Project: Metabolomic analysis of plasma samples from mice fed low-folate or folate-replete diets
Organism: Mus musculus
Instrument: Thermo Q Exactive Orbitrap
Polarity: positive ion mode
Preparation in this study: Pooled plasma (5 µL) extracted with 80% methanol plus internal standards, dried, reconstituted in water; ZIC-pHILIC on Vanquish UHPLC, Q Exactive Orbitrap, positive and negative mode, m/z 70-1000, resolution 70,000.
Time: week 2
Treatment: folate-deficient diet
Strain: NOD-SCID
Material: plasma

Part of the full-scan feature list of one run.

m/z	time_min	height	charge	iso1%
118.051	6.06	3.6e5	-	-
772.583	6.06	2.9e5	-	-
134.118	6.06	2.7e5	-	-
194.158	6.06	2.4e5	-	-
184.058	6.06	2.2e5	-	-
127.073	6.06	2.0e5	-	-
140.118	6.06	1.7e5	-	-
212.105	6.08	5.0e5	-	-
872.781	6.08	2.6e5	-	-
250.074	6.08	2.1e5	-	-
184.108	6.08	2.0e5	-	-
144.066	6.08	1.8e5	-	-
86.118	6.08	1.8e5	-	-
87.511	6.08	1.6e5	-	-
370.355	6.08	1.5e5	-	-
180.102	6.08	1.3e5	-	-
132.143	6.10	2.2e5	-	-
396.168	6.10	1.9e5	-	-
430.156	6.10	1.8e5	-	-
90.066	6.10	1.7e5	-	-
136.064	6.10	1.7e5	-	-
203.082	6.10	1.5e5	-	-
165.088	6.10	1.3e5	-	-
774.596	6.10	1.2e5	-	-
84.620	6.10	1.2e5	-	-
184.064	6.10	1.1e5	-	-
834.092	6.12	1.0e6	-	-
138.116	6.12	7.6e5	-	-
137.040	6.12	3.7e5	-	-
829.418	6.12	3.6e5	-	-
133.099	6.12	3.6e5	-	-
84.396	6.12	2.4e5	-	-
873.783	6.12	2.4e5	3	156
421.200	6.12	2.1e5	-	-
89.618	6.12	1.4e5	-	-
87.175	6.12	1.3e5	-	-
210.079	6.12	1.3e5	-	-
206.040	6.12	9.0e4	-	-
202.180	6.14	7.1e5	1	17
834.426	6.14	4.9e5	-	-
156.077	6.14	4.2e5	-	-
91.107	6.14	3.1e5	-	-
86.951	6.14	2.0e5	-	-
87.093	6.14	1.9e5	-	-
235.050	6.14	1.9e5	-	-
137.088	6.14	1.6e5	-	-
168.066	6.14	1.5e5	-	-
321.202	6.14	1.4e5	-	-
835.603	6.16	9.9e5	-	-
168.077	6.16	7.1e5	-	-
119.092	6.16	4.9e5	-	-
118.100	6.16	3.3e5	-	-
747.270	6.16	3.3e5	1	62
790.620	6.16	2.4e5	-	-
118.076	6.16	1.9e5	-	-
811.664	6.16	1.6e5	-	-
270.085	6.16	1.5e5	-	-
227.102	6.16	1.4e5	-	-
521.329	6.16	1.4e5	-	-
245.186	6.16	1.2e5	-	-
74.087	6.16	1.2e5	-	-
98.984	6.16	9.8e4	-	-
90.177	6.16	9.8e4	-	-
118.119	6.18	8.3e5	-	-
168.069	6.18	6.0e5	-	-
813.618	6.18	5.9e5	-	-
118.093	6.18	5.8e5	-	-
159.028	6.18	4.6e5	-	-
365.206	6.18	4.0e5	-	-
734.568	6.18	3.8e5	-	-
118.071	6.18	3.5e5	-	-
158.118	6.18	3.4e5	-	-
537.169	6.18	3.2e5	-	-
400.182	6.18	2.6e5	-	-
212.013	6.18	2.4e5	-	-
84.508	6.18	2.4e5	-	-
158.081	6.18	1.8e5	-	-
773.585	6.18	1.7e5	-	-
313.051	6.18	1.4e5	-	-
87.063	6.18	8.8e4	-	-
138.043	6.20	9.3e5	-	-
502.158	6.20	4.4e5	-	-
185.165	6.20	3.0e5	-	-
119.035	6.20	2.4e5	-	-
292.066	6.20	1.1e5	-	-
332.096	6.21	6.7e5	-	-
756.551	6.21	3.2e5	-	-
137.003	6.21	2.3e5	-	-
575.124	6.21	1.8e5	-	-
221.035	6.21	1.8e5	-	-
904.588	6.21	1.0e5	-	-
270.091	6.23	1.0e6	-	-
134.081	6.23	6.8e5	-	-
137.050	6.23	3.6e5	-	-
139.050	6.23	2.8e5	-	-
110.071	6.23	2.6e5	-	-
208.191	6.23	1.5e5	-	-
171.138	6.23	1.2e5	-	-
148.060	6.25	3.8e5	-	-
205.086	6.25	3.1e5	-	-
118.072	6.25	2.8e5	-	-
150.027	6.25	2.4e5	-	-
84.081	6.25	2.2e5	-	-
137.089	6.25	2.0e5	-	-
152.082	6.25	1.7e5	-	-
98.071	6.25	1.4e5	-	-
118.053	6.27	8.9e5	-	-
232.129	6.27	2.9e5	-	-
215.102	6.27	2.6e5	-	-
212.178	6.27	2.2e5	-	-
175.090	6.27	1.8e5	-	-
814.685	6.27	1.6e5	-	-
88.039	6.27	1.6e5	-	-
131.090	6.27	1.5e5	-	-
84.620	6.27	1.2e5	-	-
192.131	6.27	1.1e5	-	-
789.616	6.29	6.7e5	-	-
168.138	6.29	2.2e5	-	-
80.049	6.29	1.8e5	-	-
90.066	6.29	1.7e5	-	-
219.097	6.29	1.4e5	-	-
189.067	6.31	4.1e5	-	-
150.051	6.31	3.3e5	-	-
199.181	6.31	3.2e5	-	-
151.056	6.31	2.7e5	-	-
896.781	6.31	2.2e5	-	-
144.979	6.31	1.8e5	-	-
219.195	6.31	1.6e5	-	-
288.191	6.31	1.6e5	-	-
117.091	6.33	9.0e5	-	-
155.045	6.33	3.9e5	-	-
134.031	6.33	3.1e5	-	-
133.037	6.33	2.1e5	-	-
125.107	6.33	2.0e5	-	-
87.511	6.33	1.6e5	-	-
207.104	6.35	3.4e5	-	-
265.155	6.35	2.8e5	-	-
245.150	6.35	2.8e5	-	-
188.090	6.35	2.1e5	-	-
144.044	6.35	2.1e5	-	-
91.054	6.35	1.5e5	-	-
438.179	6.35	1.3e5	-	-
199.170	6.35	9.4e4	-	-
184.073	6.37	9.7e5	-	-
762.589	6.37	8.5e5	1	27
87.026	6.37	4.4e5	-	-
121.966	6.37	3.7e5	-	-
211.980	6.37	3.4e5	-	-
74.024	6.37	3.1e5	-	-
895.778	6.37	2.5e5	-	-
157.072	6.37	2.4e5	-	-
128.071	6.37	2.1e5	-	-
131.053	6.37	1.6e5	-	-
101.071	6.37	1.6e5	-	-
705.580	6.37	1.4e5	-	-
189.149	6.37	1.4e5	-	-
77.038	6.37	1.1e5	-	-
189.068	6.39	7.5e5	-	-
140.044	6.39	6.2e5	-	-
188.059	6.39	5.5e5	-	-
291.155	6.39	4.4e5	-	-
188.056	6.39	4.1e5	-	-
735.571	6.39	2.1e5	-	-
135.104	6.39	1.8e5	-	-
188.138	6.41	8.5e5	-	-
431.169	6.41	4.4e5	-	-
150.063	6.41	3.8e5	-	-
150.107	6.41	2.7e5	-	-
155.075	6.41	2.1e5	-	-
475.132	6.41	1.8e5	-	-
115.054	6.43	6.8e5	-	-
151.058	6.43	4.8e5	-	-
271.202	6.43	2.8e5	-	-
150.009	6.43	2.8e5	-	-
133.037	6.43	2.7e5	-	-
91.040	6.43	2.4e5	-	-
765.226	6.43	2.0e5	-	-
89.038	6.43	1.7e5	-	-
163.133	6.43	1.7e5	-	-
194.022	6.43	1.6e5	-	-
108.060	6.43	1.6e5	-	-
117.057	6.45	8.2e5	-	-
107.065	6.45	4.8e5	-	-
927.463	6.45	2.8e5	-	-
520.340	6.45	1.9e5	-	-
166.053	6.45	1.9e5	-	-
111.059	6.45	1.8e5	-	-
87.398	6.45	1.5e5	-	-
81.045	6.45	1.3e5	-	-
237.196	6.45	1.3e5	-	-
434.334	6.45	1.3e5	-	-
156.021	6.45	1.2e5	-	-
204.128	6.45	1.2e5	-	-
116.049	6.45	1.1e5	-	-
142.065	6.47	9.1e5	-	-
160.076	6.47	8.0e5	-	-
205.089	6.47	7.2e5	-	-
189.068	6.47	6.8e5	-	-
416.184	6.47	6.1e5	-	-
119.068	6.47	5.7e5	-	-
